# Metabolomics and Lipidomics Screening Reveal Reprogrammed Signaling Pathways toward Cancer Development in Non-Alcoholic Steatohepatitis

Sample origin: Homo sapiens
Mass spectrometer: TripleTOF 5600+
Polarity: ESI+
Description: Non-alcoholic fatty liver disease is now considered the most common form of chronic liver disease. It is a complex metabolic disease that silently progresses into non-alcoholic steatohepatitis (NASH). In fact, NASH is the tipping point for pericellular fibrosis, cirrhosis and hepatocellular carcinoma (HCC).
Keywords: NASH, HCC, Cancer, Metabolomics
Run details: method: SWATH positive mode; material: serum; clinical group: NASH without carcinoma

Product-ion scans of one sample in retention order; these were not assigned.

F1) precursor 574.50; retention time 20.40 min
BIG PEAKS at m/z 403.1469 517.3898 519.4001 521.4227 522.4221 550.3766 551.3143 551.3815 553.4053 555.3608 557.3765 558.3857 559.3978 559.4738 561.3042 561.3896 561.4827 562.3217 563.3421 567.3138 571.3447 572.3439.

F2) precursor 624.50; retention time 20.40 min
BIG PEAKS at m/z 355.0729 429.3269 591.4604 600.4684 601.4122 603.4275 605.4286 606.4103 607.3857 609.4564 610.1841 611.1823 612.1860 613.1941 615.4387 617.3934 617.4574 619.4014 619.4856 620.4951 621.4005 622.4022.

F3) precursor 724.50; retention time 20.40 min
BIG PEAKS at m/z 184.0723 709.4511 710.4521 711.4834 712.4888 713.4987 714.5045 716.5324.
MID-SIZE PEAKS at m/z 628.4956 649.4357 652.4082 701.4447 702.5432 703.4175 703.5698 705.5790 706.5425 707.4461 715.4968 718.5737 719.5427 722.5271.

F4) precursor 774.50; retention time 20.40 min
BIG PEAKS at m/z 184.0722 758.5679 759.5699 760.5825.
MID-SIZE PEAKS at m/z 737.4565 761.5854 766.5657.
SMALL PEAKS at m/z 185.0762 762.5839 768.5817.

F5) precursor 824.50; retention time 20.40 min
BIG PEAKS at m/z 184.0752 441.1908 804.5329 806.5684 807.5637 808.5906 809.5906 810.6064 811.6189 820.5236 821.5385 822.5402.
MID-SIZE PEAKS at m/z 425.2183 442.1922 800.5426 805.5668 811.3598 812.6006 813.5587 816.5663 817.5844 819.6033.

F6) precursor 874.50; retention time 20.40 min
BIG PEAKS at m/z 441.1904 489.3508 602.4532 796.5425 797.5488 804.6274 806.6186 810.6022 851.5311 852.5015 852.6188 854.5639 855.3969 855.5403 856.5452 857.5103 858.5056 859.5086 861.4673 869.5876 870.5612 872.5537.

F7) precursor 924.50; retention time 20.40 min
BIG PEAKS at m/z 487.3089 504.3028 509.2585 531.2486 901.4415 901.5472 902.5717 903.5178 904.6644 905.0363 905.4551 906.4876 906.6436 907.6309 908.6184 909.5753 910.4775 913.4875 915.5994 921.4658 922.0121 922.6545.

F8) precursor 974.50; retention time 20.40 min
BIG PEAKS at m/z 485.3138 487.3324 503.3140 505.3300 507.3658 509.3346 521.3201 523.3383 529.3450 545.3162 561.2898 563.3088 565.2613 959.5704 961.5195 962.6755 963.5827 964.6558 965.5976 966.6753 968.6520 969.6346.

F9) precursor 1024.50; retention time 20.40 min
BIG PEAKS at m/z 525.3062 529.3432 531.3315 541.2682 543.2897 545.3257 547.3342 553.2084 579.2538 583.2842 1002.4057 1004.5158 1005.5858 1009.5594 1009.6758 1010.5856 1011.6514 1012.6979 1013.6304 1015.5447 1016.7185 1019.5908.

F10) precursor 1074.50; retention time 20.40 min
BIG PEAKS at m/z 567.2861 583.2634 613.3540 796.5480 1050.6396 1051.4623 1051.6912 1053.5292 1053.6510 1054.6414 1057.5560 1057.8922 1060.7006 1061.5699 1061.6896 1063.6876 1065.5616 1065.6367 1068.6277 1068.7100 1071.6166 1072.8391.

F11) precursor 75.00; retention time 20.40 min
BIG PEAKS at m/z 59.0482.
MID-SIZE PEAKS at m/z 53.0014 60.0490 61.0270 69.0415.
SMALL PEAKS at m/z 51.0219 53.0376 55.0567 60.0789 70.0615.

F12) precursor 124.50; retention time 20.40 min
BIG PEAKS at m/z 58.0638 59.0477 59.0712 65.0378 73.0638 118.0837 121.0298.
MID-SIZE PEAKS at m/z 70.0652 72.0793 77.0390 79.0539 91.0538 93.0329 93.0562 106.0661 107.0733 109.0137 111.0878 114.0900 117.0605 119.0868 122.0932.
